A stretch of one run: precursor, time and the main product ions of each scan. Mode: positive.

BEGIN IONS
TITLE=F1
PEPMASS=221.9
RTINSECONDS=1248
221.9 100
202.3 57
196.8 33
196.7 12
196.9 11
73.6 11
87.5 9
83.0 6
89.9 4
184.0 3
197.0 3
183.5 3
140.8 3
84.2 3
169.0 3
94.6 2
55.8 2
138.1 2
135.0 2
END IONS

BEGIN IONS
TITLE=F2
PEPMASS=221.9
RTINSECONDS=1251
221.9 100
202.3 58
196.8 34
73.6 17
202.4 16
202.2 15
196.7 12
196.9 11
87.5 9
196.8 7
83.0 5
196.9 5
87.4 5
87.5 4
196.8 4
184.0 3
184.1 3
86.1 3
149.9 3
187.9 3
130.2 2
56.6 2
END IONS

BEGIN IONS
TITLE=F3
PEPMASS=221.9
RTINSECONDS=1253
221.9 100
202.3 57
196.8 34
202.2 17
202.4 16
73.6 16
196.9 11
196.7 10
87.5 9
196.8 7
83.0 6
196.9 6
87.4 6
87.5 4
221.9 4
73.6 4
202.7 3
197.0 3
87.5 3
88.5 3
90.2 3
137.4 2
END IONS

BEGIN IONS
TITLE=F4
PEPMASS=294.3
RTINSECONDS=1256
221.9 100
202.3 57
294.3 48
196.8 34
73.6 18
202.2 17
202.4 15
196.9 12
196.7 11
87.5 11
196.8 6
83.0 6
87.5 6
202.3 5
87.4 5
202.3 4
196.9 4
184.1 4
183.9 3
89.9 3
81.9 3
202.7 3
END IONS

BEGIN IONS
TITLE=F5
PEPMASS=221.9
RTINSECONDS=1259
221.9 100
202.3 57
196.8 34
202.2 16
202.4 15
73.6 12
196.9 12
196.7 11
87.5 9
196.8 8
83.0 7
196.9 5
196.9 4
87.5 4
90.2 3
202.7 3
196.7 3
87.5 3
89.9 3
101.8 3
184.1 3
73.6 3
END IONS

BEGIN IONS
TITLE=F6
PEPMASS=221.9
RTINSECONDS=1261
221.9 100
202.3 56
196.8 34
73.6 13
196.9 12
196.7 11
87.5 10
83.0 6
87.5 4
61.0 3
89.9 3
124.6 3
59.3 2
76.2 2
143.8 2
203.7 2
END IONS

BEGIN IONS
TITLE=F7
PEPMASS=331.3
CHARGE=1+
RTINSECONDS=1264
221.8 100
202.3 58
294.3 48
196.8 34
202.4 15
202.2 15
196.7 11
87.5 10
196.9 8
221.9 7
196.8 6
83.0 6
196.9 6
87.4 5
221.8 4
87.5 4
202.3 4
221.8 4
294.3 3
184.1 3
140.9 3
196.7 3
END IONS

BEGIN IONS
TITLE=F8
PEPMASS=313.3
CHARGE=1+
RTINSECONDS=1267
221.9 100
202.3 58
294.2 47
196.8 33
202.2 15
202.4 13
257.2 12
196.7 11
87.5 11
196.9 10
196.8 7
294.3 6
294.2 6
294.2 5
83.0 5
196.9 5
87.5 5
109.1 4
196.9 4
184.1 3
87.4 3
183.5 3
END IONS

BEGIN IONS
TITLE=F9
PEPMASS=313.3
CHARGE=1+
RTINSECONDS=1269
221.9 100
202.3 58
294.3 41
196.8 34
196.7 11
196.9 10
87.5 10
257.2 8
83.0 7
221.9 3
313.2 3
90.2 3
184.1 3
215.1 3
161.7 2
222.8 2
95.1 2
76.5 2
156.5 2
124.4 2
135.0 2
185.1 2
END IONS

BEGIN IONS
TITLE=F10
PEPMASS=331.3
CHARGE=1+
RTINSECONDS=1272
221.9 100
202.3 54
294.3 44
196.8 35
202.2 17
202.4 15
196.9 11
87.5 10
196.7 9
196.8 8
196.9 6
83.0 6
87.4 5
87.5 5
294.4 4
313.2 3
87.5 3
221.8 3
202.5 3
221.9 3
195.3 3
250.7 2
END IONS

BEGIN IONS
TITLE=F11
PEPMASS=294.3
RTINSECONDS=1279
221.9 100
202.3 56
294.3 44
196.8 32
202.4 14
73.6 14
202.2 13
196.7 11
196.9 11
87.5 9
294.3 8
196.8 7
83.0 5
87.5 5
73.6 5
196.9 4
196.8 4
87.5 4
184.1 4
196.8 3
87.5 3
73.6 3
END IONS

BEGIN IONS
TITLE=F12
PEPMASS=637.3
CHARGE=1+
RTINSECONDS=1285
221.9 100
202.3 57
294.2 49
196.8 33
581.2 28
332.2 16
202.2 15
202.4 14
525.2 12
196.7 11
196.9 9
196.8 7
196.9 7
563.8 6
221.9 5
196.8 5
362.1 4
563.0 4
360.7 4
313.2 4
184.1 4
562.2 3
END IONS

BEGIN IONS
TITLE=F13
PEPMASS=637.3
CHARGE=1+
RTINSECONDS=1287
221.9 100
581.2 77
202.3 57
294.3 43
196.8 33
525.2 18
332.1 18
294.3 17
202.4 14
202.2 13
196.9 11
196.7 10
196.8 8
563.8 8
563.0 5
196.9 5
360.7 5
563.4 4
362.1 4
561.8 4
221.9 4
561.4 3
END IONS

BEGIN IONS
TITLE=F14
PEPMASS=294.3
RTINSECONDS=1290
221.9 100
202.3 57
294.3 47
196.8 34
73.6 13
196.7 11
87.5 10
196.9 10
83.0 6
87.5 5
184.1 3
226.7 2
111.7 2
221.9 2
90.2 2
178.5 2
164.7 2
112.8 2
259.1 2
88.9 2
111.0 2
END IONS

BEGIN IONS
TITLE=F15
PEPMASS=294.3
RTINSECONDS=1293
221.8 100
202.3 58
294.3 49
196.8 35
73.6 16
202.2 16
202.4 15
196.9 11
87.5 10
196.7 10
196.9 7
196.8 6
83.0 6
294.2 6
87.4 5
73.6 4
87.5 4
89.9 4
221.8 4
221.9 3
184.1 3
183.3 3
END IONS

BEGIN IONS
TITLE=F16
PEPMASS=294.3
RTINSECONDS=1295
221.9 100
202.3 59
294.3 49
196.8 35
73.6 17
196.7 12
196.9 11
87.5 10
83.0 6
87.5 5
184.1 4
118.2 2
98.7 2
185.6 2
191.9 2
221.8 2
74.9 2
123.4 2
188.8 2
255.6 2
115.9 2
END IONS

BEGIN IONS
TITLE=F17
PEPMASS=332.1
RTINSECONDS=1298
221.9 100
202.3 58
294.2 44
196.8 33
202.2 17
332.1 16
202.4 16
196.9 11
196.7 11
294.2 9
87.5 9
196.8 7
83.0 6
87.5 5
196.9 4
87.4 4
87.5 4
294.3 3
313.2 3
89.9 3
183.9 3
230.3 3
END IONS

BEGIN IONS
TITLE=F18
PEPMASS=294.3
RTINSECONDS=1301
221.9 100
202.3 55
294.3 46
196.8 35
202.4 16
202.2 14
73.6 14
196.9 11
87.5 10
196.7 10
196.8 6
87.4 6
83.0 5
294.3 5
87.5 5
196.9 4
202.3 4
294.2 3
87.5 3
140.7 3
140.9 3
115.7 2
END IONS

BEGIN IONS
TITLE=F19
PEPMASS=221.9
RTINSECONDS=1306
221.9 100
202.3 57
196.8 34
196.9 12
196.7 11
87.5 10
73.6 10
83.0 6
87.5 5
89.9 4
184.1 4
183.5 3
94.6 3
111.3 2
199.8 2
94.0 2
104.4 2
67.5 2
50.9 2
END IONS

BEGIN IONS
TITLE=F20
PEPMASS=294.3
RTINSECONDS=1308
221.9 100
202.3 56
294.3 46
196.8 34
202.2 15
202.4 15
73.6 13
196.9 11
196.7 10
87.5 10
294.3 9
87.4 7
196.8 7
83.0 6
294.2 5
87.5 4
202.3 4
196.8 4
196.9 4
89.9 3
294.3 3
184.1 3
END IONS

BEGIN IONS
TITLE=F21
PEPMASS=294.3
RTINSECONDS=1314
221.9 100
202.3 56
294.3 42
196.8 32
202.2 15
202.4 14
196.9 11
196.7 10
87.5 10
196.8 6
83.0 6
87.5 5
87.4 4
89.9 3
196.8 3
90.2 3
196.9 3
184.1 3
270.3 3
140.9 3
72.2 3
289.2 3
END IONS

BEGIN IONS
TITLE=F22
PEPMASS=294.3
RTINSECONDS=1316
221.9 100
202.3 56
294.3 46
196.8 36
73.6 13
196.9 10
87.5 9
196.7 9
83.0 5
87.5 3
184.1 3
89.9 3
129.1 3
116.6 2
164.4 2
110.4 2
248.3 2
264.8 2
END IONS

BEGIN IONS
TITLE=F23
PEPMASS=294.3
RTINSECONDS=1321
221.9 100
202.3 58
294.3 49
196.8 33
202.4 16
202.2 16
73.6 16
196.7 11
196.9 11
87.5 10
83.0 7
196.9 7
196.8 7
294.3 6
87.5 6
196.7 4
87.4 4
89.9 4
73.6 4
184.1 4
196.7 4
184.1 3
END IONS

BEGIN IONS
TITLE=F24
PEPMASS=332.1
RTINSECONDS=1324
221.9 100
202.3 58
294.3 46
196.8 34
332.1 17
202.2 16
202.4 15
196.9 10
196.7 10
87.5 8
83.0 6
196.8 6
87.5 5
196.9 5
87.4 4
184.1 4
87.5 4
89.9 4
184.1 3
221.9 3
151.1 3
112.3 3
END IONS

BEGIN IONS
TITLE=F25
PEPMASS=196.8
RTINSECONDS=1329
196.8 100
55.5 50
73.6 42
87.5 31
196.9 30
196.7 25
87.5 17
196.8 17
83.0 16
196.8 15
87.4 14
184.1 10
73.6 8
183.9 8
89.9 8
145.7 7
83.7 7
90.2 7
103.7 7
161.1 7
88.6 6
98.6 6
END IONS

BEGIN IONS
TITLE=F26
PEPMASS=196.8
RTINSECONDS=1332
196.8 100
55.5 49
73.6 37
87.5 34
196.9 31
196.7 30
83.0 20
196.8 16
87.4 15
87.5 15
196.8 14
196.8 12
196.9 12
89.9 9
73.6 9
184.1 8
87.5 8
141.0 8
73.6 8
56.5 8
55.0 7
63.8 7
END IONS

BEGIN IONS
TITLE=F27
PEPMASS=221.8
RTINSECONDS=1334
221.8 100
202.3 57
196.8 33
73.6 16
202.4 16
202.2 15
196.7 12
87.5 11
196.9 11
196.8 8
196.9 7
87.5 5
83.0 5
87.5 5
196.8 4
184.1 4
87.5 3
196.9 3
183.7 3
66.1 3
128.5 3
65.2 3
END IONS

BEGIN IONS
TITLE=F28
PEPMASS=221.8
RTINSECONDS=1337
221.8 100
202.3 57
196.8 35
73.6 17
202.4 16
202.2 15
196.7 12
196.9 10
87.5 9
196.8 8
196.9 6
83.0 6
87.5 5
87.4 4
89.9 4
184.1 4
184.1 3
183.9 3
104.6 3
221.8 2
192.2 2
87.5 2
END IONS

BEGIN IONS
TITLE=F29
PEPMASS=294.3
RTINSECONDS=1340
221.8 100
202.3 57
294.3 47
196.8 35
202.2 16
202.4 15
73.6 15
196.9 11
196.7 11
87.5 8
294.2 8
196.8 8
83.0 6
87.4 5
196.9 5
73.6 5
184.1 4
87.5 3
197.0 3
89.9 3
192.3 2
87.4 2
END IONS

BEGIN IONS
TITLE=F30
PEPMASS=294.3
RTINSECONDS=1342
221.8 100
202.3 58
294.3 49
196.8 34
202.4 16
202.2 16
73.6 15
196.9 12
196.7 10
87.5 9
83.0 7
196.8 7
196.9 6
87.5 4
87.4 4
184.1 4
294.3 3
73.6 3
294.2 3
294.2 3
184.1 3
89.9 3
END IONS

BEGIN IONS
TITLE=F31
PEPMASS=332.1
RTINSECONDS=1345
221.9 100
202.3 57
294.3 44
196.8 34
332.1 16
196.9 10
196.7 10
87.5 8
83.0 5
184.1 5
90.2 3
313.2 3
208.9 3
183.7 3
192.8 2
141.0 2
262.7 2
125.0 2
END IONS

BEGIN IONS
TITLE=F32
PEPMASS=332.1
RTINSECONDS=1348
221.9 100
202.3 58
294.3 47
196.8 34
332.1 18
202.4 16
202.2 14
196.7 11
294.2 11
196.9 10
87.5 9
83.0 6
196.8 6
87.4 5
87.5 4
196.9 4
221.9 4
184.1 3
89.9 3
90.2 3
313.2 3
196.9 3
END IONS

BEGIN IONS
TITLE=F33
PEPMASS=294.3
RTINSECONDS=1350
221.9 100
202.3 58
294.3 50
196.8 34
73.6 18
196.9 12
87.5 9
196.7 9
83.0 5
87.4 5
89.9 4
184.1 3
76.7 3
250.6 3
164.9 3
111.9 3
164.4 2
195.2 2
153.4 2
END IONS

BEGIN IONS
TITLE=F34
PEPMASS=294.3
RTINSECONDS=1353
221.9 100
202.3 57
294.3 45
196.8 34
196.7 10
196.9 10
87.5 9
83.0 6
89.9 4
87.5 4
183.9 3
141.0 3
195.2 3
90.2 3
210.7 3
156.6 3
147.9 2
201.1 2
78.1 2
96.5 2
END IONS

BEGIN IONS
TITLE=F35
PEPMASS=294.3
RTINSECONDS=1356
221.9 100
202.3 57
294.3 47
196.8 35
202.2 16
73.6 15
196.9 11
196.7 10
87.5 9
83.0 5
87.5 5
89.9 4
184.1 4
73.6 3
290.8 3
193.2 3
90.2 3
74.4 3
141.0 3
188.4 2
183.4 2
96.1 2
END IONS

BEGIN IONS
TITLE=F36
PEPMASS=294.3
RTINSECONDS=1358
221.9 100
202.3 57
294.3 45
196.8 35
202.4 16
73.6 14
196.7 10
196.9 10
87.5 9
83.0 7
87.5 4
89.9 3
250.6 3
184.1 3
150.0 2
195.7 2
158.3 2
240.7 2
216.8 2
189.2 2
231.3 2
END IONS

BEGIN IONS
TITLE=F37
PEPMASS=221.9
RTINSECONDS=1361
221.9 100
202.3 57
196.8 34
73.6 14
87.5 10
196.9 10
196.7 10
83.0 7
87.4 5
87.5 4
89.9 3
183.7 3
192.1 3
73.2 2
133.4 2
67.9 2
210.1 2
85.0 2
203.1 2
61.0 2
55.1 2
END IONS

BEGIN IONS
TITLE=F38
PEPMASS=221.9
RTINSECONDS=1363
221.9 100
202.3 57
196.8 33
73.6 16
202.4 16
202.2 15
196.9 10
196.7 9
196.8 9
87.5 8
196.9 8
87.4 6
202.3 5
83.0 5
196.8 5
87.5 4
87.5 3
197.0 3
184.1 3
221.9 3
202.2 3
185.8 3
END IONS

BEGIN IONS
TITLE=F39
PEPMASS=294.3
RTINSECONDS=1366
221.9 100
202.3 56
294.3 46
196.8 33
202.2 15
73.6 13
87.5 11
196.9 11
196.7 9
83.0 6
87.5 5
87.5 4
184.1 4
90.2 3
183.2 3
144.2 2
173.9 2
74.9 2
94.2 2
222.3 2
263.3 2
129.9 2
END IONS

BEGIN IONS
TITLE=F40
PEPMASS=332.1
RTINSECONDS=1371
221.9 100
202.3 58
294.3 46
196.8 35
332.1 17
202.4 15
202.2 15
87.5 11
196.9 10
294.3 10
196.7 10
196.8 7
83.0 7
87.4 5
196.9 4
87.5 4
89.9 4
184.1 3
196.7 3
101.0 3
202.5 3
313.2 3
END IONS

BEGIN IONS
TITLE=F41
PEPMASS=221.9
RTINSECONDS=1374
221.9 100
202.3 58
196.8 34
73.6 13
196.9 11
196.7 10
87.5 10
83.0 6
184.1 4
89.9 3
177.4 2
215.5 2
123.3 2
96.7 2
210.2 2
END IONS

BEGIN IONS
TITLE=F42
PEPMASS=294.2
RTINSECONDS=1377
221.9 100
202.3 57
294.3 47
196.8 33
202.4 15
202.2 15
73.6 14
294.3 12
196.7 11
87.5 11
196.9 10
196.8 7
87.5 6
83.0 5
196.9 5
87.4 4
221.9 3
87.5 3
183.5 3
221.7 3
184.1 3
266.5 3
END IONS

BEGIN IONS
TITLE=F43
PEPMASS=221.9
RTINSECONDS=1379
221.9 100
202.3 57
196.8 33
202.4 16
202.2 14
73.6 14
196.9 10
87.5 9
196.7 8
196.8 6
73.6 6
87.4 6
196.9 5
83.0 5
87.5 4
196.9 4
196.8 4
87.5 3
197.0 3
90.2 3
97.8 3
184.1 3
END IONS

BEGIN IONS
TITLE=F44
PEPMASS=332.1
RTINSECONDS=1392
221.9 100
202.3 57
294.3 49
196.8 35
202.4 17
202.2 17
332.1 17
196.7 11
87.5 10
196.9 9
196.8 7
196.9 6
83.0 6
221.9 5
87.4 5
221.8 5
313.2 4
87.5 4
294.3 4
221.8 4
90.2 3
184.1 3
END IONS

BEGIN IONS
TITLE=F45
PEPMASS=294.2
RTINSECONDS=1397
221.8 100
202.3 57
294.3 50
196.8 34
202.2 17
73.6 17
202.4 16
196.9 12
87.5 10
196.7 10
196.8 7
83.0 6
87.5 5
196.8 4
87.4 4
196.9 4
221.8 4
294.4 3
89.9 3
294.2 3
197.0 3
275.0 3
END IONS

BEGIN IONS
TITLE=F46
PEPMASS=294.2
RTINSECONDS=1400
221.9 100
202.3 57
294.3 50
196.8 35
73.6 16
202.2 13
196.9 11
196.7 10
87.5 9
83.0 6
89.9 3
249.7 3
106.6 3
184.1 3
104.0 2
181.4 2
84.8 2
87.1 2
74.5 2
END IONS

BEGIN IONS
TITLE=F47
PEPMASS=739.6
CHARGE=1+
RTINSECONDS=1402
221.9 100
202.3 57
294.3 46
196.8 33
332.1 18
202.4 16
202.2 16
196.9 12
196.7 12
196.8 7
563.8 7
196.9 5
360.9 5
221.9 4
563.0 4
360.7 4
221.8 4
362.1 4
221.9 4
313.2 3
196.7 3
561.9 3
END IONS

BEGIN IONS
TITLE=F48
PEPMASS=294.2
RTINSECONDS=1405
221.9 100
202.3 57
294.3 47
196.8 34
202.4 16
73.6 16
202.2 15
87.5 11
196.7 11
196.9 10
196.8 7
83.0 6
87.5 5
196.9 5
87.4 4
196.7 3
196.7 3
221.9 3
102.0 3
91.3 2
281.7 2
162.8 2
END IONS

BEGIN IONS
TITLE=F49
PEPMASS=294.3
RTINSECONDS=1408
221.9 100
202.3 57
294.3 48
196.8 35
202.2 16
73.6 15
202.4 15
196.9 12
87.5 10
196.7 10
196.8 7
83.0 6
196.9 6
87.4 5
221.8 4
87.5 4
196.7 4
184.1 3
140.9 3
196.8 3
90.2 3
184.1 3
END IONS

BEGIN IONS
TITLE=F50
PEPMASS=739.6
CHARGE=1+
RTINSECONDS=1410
221.9 100
202.3 58
196.8 35
294.3 31
202.2 17
332.1 17
202.4 16
196.7 10
196.9 9
196.8 7
563.8 7
196.9 6
561.9 5
221.9 5
563.0 4
360.7 4
564.2 4
196.7 4
360.3 3
563.4 3
562.2 3
196.9 3
END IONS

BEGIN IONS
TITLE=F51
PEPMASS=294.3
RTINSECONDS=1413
221.9 100
202.3 55
294.3 46
196.8 33
202.4 15
73.6 15
196.9 11
196.7 10
87.5 9
83.0 6
87.5 5
184.1 4
87.5 4
89.9 4
74.6 3
175.9 2
166.5 2
178.8 2
183.7 2
267.7 2
220.1 2
96.1 2
END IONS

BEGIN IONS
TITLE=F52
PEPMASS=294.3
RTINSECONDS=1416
221.9 100
202.3 57
294.3 48
196.8 34
73.6 16
196.9 11
196.7 10
87.5 10
83.0 7
87.5 4
250.6 3
89.9 3
221.5 3
78.8 2
273.6 2
87.7 2
191.8 2
END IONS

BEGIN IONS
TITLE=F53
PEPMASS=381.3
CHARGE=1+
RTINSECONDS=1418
221.8 100
202.3 60
294.3 49
196.8 35
332.1 18
202.2 16
202.4 15
196.7 13
196.9 13
196.8 7
294.3 7
294.4 5
184.1 5
196.9 5
360.7 4
196.8 4
360.9 4
183.7 3
196.7 3
197.0 3
197.0 2
99.2 2
END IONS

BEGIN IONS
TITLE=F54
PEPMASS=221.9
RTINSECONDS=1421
221.8 100
202.3 59
196.8 34
202.2 16
73.6 16
202.4 15
196.9 12
196.7 11
87.5 10
196.8 7
87.5 5
83.0 5
87.4 5
196.9 4
89.9 4
202.5 4
221.9 4
196.7 3
183.9 3
196.9 3
196.8 3
104.5 3
END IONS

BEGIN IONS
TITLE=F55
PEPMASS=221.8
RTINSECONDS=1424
221.8 100
202.3 59
196.8 34
73.6 16
202.4 15
202.2 14
196.7 11
196.9 10
87.5 9
83.0 6
184.1 3
140.9 3
167.7 3
135.4 2
166.4 2
113.6 2
69.0 2
216.1 2
185.9 2
END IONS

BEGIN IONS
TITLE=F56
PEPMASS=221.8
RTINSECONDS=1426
221.8 100
202.3 57
196.8 35
202.2 15
196.9 11
196.7 10
73.6 9
87.5 9
83.0 7
87.4 5
184.1 3
87.5 3
202.7 3
221.8 3
161.2 3
120.2 2
219.2 2
160.2 2
67.8 2
80.1 2
62.0 2
50.9 2
END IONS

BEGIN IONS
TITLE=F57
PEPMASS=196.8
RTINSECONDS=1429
196.8 100
55.5 49
73.6 42
196.7 37
196.9 34
87.5 26
196.8 24
73.6 20
73.6 17
87.5 17
87.4 16
83.0 16
196.9 15
183.9 10
87.5 9
98.3 8
108.3 8
90.2 7
129.3 7
141.0 7
75.3 7
74.9 7
END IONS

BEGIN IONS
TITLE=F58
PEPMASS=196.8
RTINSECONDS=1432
196.8 100
55.5 48
73.6 40
196.9 30
87.5 29
196.7 29
196.8 27
196.9 20
73.6 19
83.0 18
87.4 15
87.5 14
196.9 10
184.1 9
196.8 9
73.6 8
196.7 8
179.8 8
60.1 8
106.7 7
183.5 7
105.4 7
END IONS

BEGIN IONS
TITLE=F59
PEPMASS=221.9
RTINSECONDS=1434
221.9 100
202.3 57
196.8 34
73.6 14
196.7 12
196.9 11
87.5 10
83.0 6
87.4 5
221.9 4
89.9 3
197.0 3
183.9 3
90.2 3
146.1 3
74.7 3
97.0 2
126.7 2
111.2 2
107.9 2
105.1 2
138.1 2
END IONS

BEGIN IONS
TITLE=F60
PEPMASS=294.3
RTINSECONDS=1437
221.9 100
202.3 57
294.3 47
196.8 35
202.2 15
73.6 15
87.5 11
196.7 10
196.9 9
83.0 6
87.4 5
87.5 4
197.0 3
184.1 3
183.4 3
202.7 3
183.7 2
155.8 2
81.8 2
177.9 2
73.9 2
END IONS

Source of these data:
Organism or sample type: Streptomyces sp.
Sample: method: HR-ESI-MS; strain: MA37
Dataset: Legonoxamine B siderophore
